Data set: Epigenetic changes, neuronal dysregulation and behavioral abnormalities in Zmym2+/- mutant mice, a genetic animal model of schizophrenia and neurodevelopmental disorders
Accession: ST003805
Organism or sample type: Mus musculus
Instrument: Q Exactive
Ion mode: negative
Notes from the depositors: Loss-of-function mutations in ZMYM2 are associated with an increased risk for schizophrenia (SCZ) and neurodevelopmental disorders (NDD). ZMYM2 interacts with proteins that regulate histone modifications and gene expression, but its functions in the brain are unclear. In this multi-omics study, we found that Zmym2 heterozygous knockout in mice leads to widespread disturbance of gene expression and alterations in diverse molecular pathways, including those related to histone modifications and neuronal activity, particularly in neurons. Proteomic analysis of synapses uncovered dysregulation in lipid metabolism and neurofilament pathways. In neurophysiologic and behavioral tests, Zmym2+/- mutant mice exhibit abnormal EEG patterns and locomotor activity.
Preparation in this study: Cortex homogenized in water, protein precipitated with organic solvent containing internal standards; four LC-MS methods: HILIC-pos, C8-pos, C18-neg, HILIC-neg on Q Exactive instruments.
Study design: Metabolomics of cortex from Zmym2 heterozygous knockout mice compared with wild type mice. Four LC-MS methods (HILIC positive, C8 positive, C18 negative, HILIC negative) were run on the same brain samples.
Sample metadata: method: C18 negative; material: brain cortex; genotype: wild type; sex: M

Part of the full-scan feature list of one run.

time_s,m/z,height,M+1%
991,146.011,3.5e6,-
991,212.075,2.8e6,13
993,151.014,6.6e6,-
993,137.892,4.2e6,-
994,212.075,5.1e6,-
995,212.075,5.0e6,-
996,122.000,1.4e7,-
996,106.041,5.8e6,-
997,137.892,4.6e6,-
998,106.041,8.5e6,6
999,212.075,4.5e6,-
1000,106.041,8.1e6,-
1002,121.999,1.5e7,-
1002,132.900,6.8e6,-
1002,151.014,5.8e6,-
1002,137.892,4.9e6,-
1002,117.929,4.7e6,-
1002,212.075,4.9e6,9
1002,106.041,3.0e7,5
1002,107.036,9.2e6,-
1002,131.036,5.2e6,-
1002,145.052,3.3e6,-
1002,117.929,3.2e6,-
1003,137.892,3.8e6,-
1005,106.041,8.7e6,-
1005,121.999,1.3e7,-
1005,132.900,5.5e6,-
1005,137.892,3.9e6,-
1006,212.075,6.9e6,11
1006,132.900,4.2e6,-
1007,121.999,1.2e7,-
1007,106.041,9.7e6,14
1007,107.036,8.5e6,-
1007,212.075,4.9e6,-
1007,131.036,4.1e6,-
1008,132.900,4.2e6,-
1008,137.892,3.3e6,-
1009,106.041,6.6e6,5
1011,106.041,1.5e7,5
1011,107.036,2.8e6,-
1012,132.900,4.2e6,-
1012,117.929,2.7e6,-
1013,106.041,3.5e6,-
1015,106.041,1.1e7,7
1015,117.929,4.2e6,-
1015,121.999,1.4e7,-
1015,151.014,6.8e6,-
1015,212.075,4.5e6,9
1015,134.000,2.9e6,-
1016,107.036,2.9e6,4
1017,117.929,3.7e6,-
1019,132.900,2.8e6,-
1023,106.041,8.5e6,-
1025,149.994,1.4e8,5
1025,106.041,2.1e7,6
1025,121.999,1.2e7,-
1025,107.036,3.1e6,4
1025,136.892,2.0e7,-
1025,212.075,5.5e6,12
1025,132.900,2.8e6,-
1029,106.041,1.2e7,-
1037,106.041,2.9e7,-
1037,107.036,3.9e6,4
1038,149.994,1.2e8,-
1038,116.928,1.1e7,-
1041,116.928,8.7e6,-
1043,149.994,1.2e8,-
1043,106.041,1.9e7,5
1045,212.075,6.5e6,11
1045,131.036,3.1e6,5
1045,150.997,6.1e6,-
1050,106.041,1.8e7,5
1056,106.041,3.4e6,-
1057,107.036,3.2e6,4
1057,131.036,2.8e6,6
1062,149.994,1.3e8,-
1062,106.041,2.9e7,6
1062,212.075,7.6e6,11
1062,106.005,6.8e6,-
1062,131.036,4.7e6,7
1062,107.036,3.6e6,3
1062,134.000,2.7e6,-
1066,149.994,1.1e8,-
1067,150.997,5.7e6,-
1068,106.041,1.4e7,6
1069,150.997,3.8e6,-
1070,149.994,7.3e7,-
1072,106.041,1.2e7,-
1073,136.892,3.4e6,-
1073,106.041,2.4e7,3
1073,150.997,4.6e6,-
1078,150.997,6.0e6,-
1080,136.892,4.0e6,-
1080,116.928,3.7e6,-
1081,150.997,4.4e6,-
1084,106.041,1.6e7,9
1084,149.994,1.1e8,5
1084,121.999,8.7e6,-
1084,212.075,6.3e6,10
1084,106.005,5.2e6,-
1084,136.892,3.4e6,-
1084,131.036,2.8e6,5
1086,149.994,1.0e8,6
1087,150.997,5.1e6,-
1089,149.994,6.9e7,-
1091,106.041,4.7e6,-
1094,106.041,2.2e7,6
1095,149.994,9.2e7,5
1095,151.014,4.2e6,-
1095,136.892,3.1e6,-
1102,106.041,3.4e7,5
1102,107.036,3.3e6,4
1102,131.036,3.2e6,-
1103,150.997,4.6e6,-
1105,106.041,1.8e7,5
1107,106.041,2.5e7,5
1107,131.036,2.7e6,6
1107,149.994,1.0e8,-
1107,122.000,8.9e6,-
1109,106.041,2.3e7,6
1109,136.892,2.7e6,-
1116,149.994,1.1e8,-
1116,106.005,5.1e6,-
1118,106.041,2.4e7,5
1118,131.036,3.8e6,7
1118,107.036,2.9e6,4
1118,212.075,8.7e6,11
1120,106.041,2.7e7,5
1120,107.036,3.2e6,2
1120,131.036,3.1e6,6
1122,150.997,4.4e6,-
1126,106.041,1.3e7,-
1126,151.014,3.2e6,-
1128,106.041,2.0e7,-
1129,149.994,9.7e7,6
1129,106.041,2.6e7,5
1129,212.075,7.7e6,10
1131,149.994,1.1e8,-
1132,106.041,1.5e7,-
1135,106.041,1.0e7,5
1138,149.994,9.4e7,6
1139,151.014,3.7e6,-
1139,106.041,2.0e7,-
1146,150.997,4.1e6,-
1149,106.041,2.4e7,5
1150,149.994,9.4e7,-
1150,212.075,1.1e7,10
1150,255.233,4.2e6,-
1155,150.997,4.3e6,-
1155,106.041,2.0e7,5
1162,149.994,7.9e7,5
1163,106.041,1.2e7,6
1165,106.041,6.4e6,-
1166,149.994,7.6e7,-
1168,150.997,4.7e6,-
1168,106.005,4.0e6,-
1168,151.014,2.9e6,-
1169,106.041,1.2e7,5
1170,106.041,7.5e6,-
1177,106.041,7.8e6,-
1179,149.994,9.5e7,-
1179,106.041,3.0e7,5
1179,106.005,4.5e6,-
1179,131.036,3.6e6,6
1179,107.036,2.7e6,4
1180,212.075,8.3e6,11
1182,149.994,8.7e7,-
1184,106.041,8.8e6,-
1187,106.041,2.6e7,5
1189,131.036,4.3e6,-
1190,149.994,1.0e8,5
1190,106.041,2.5e7,6
1190,121.999,8.2e6,-
1190,106.005,4.8e6,-
1190,131.036,3.3e6,6
1192,106.041,1.6e7,5
1195,150.997,4.1e6,-
1195,106.005,3.6e6,-
1199,106.041,2.7e7,5
1199,131.036,3.2e6,-
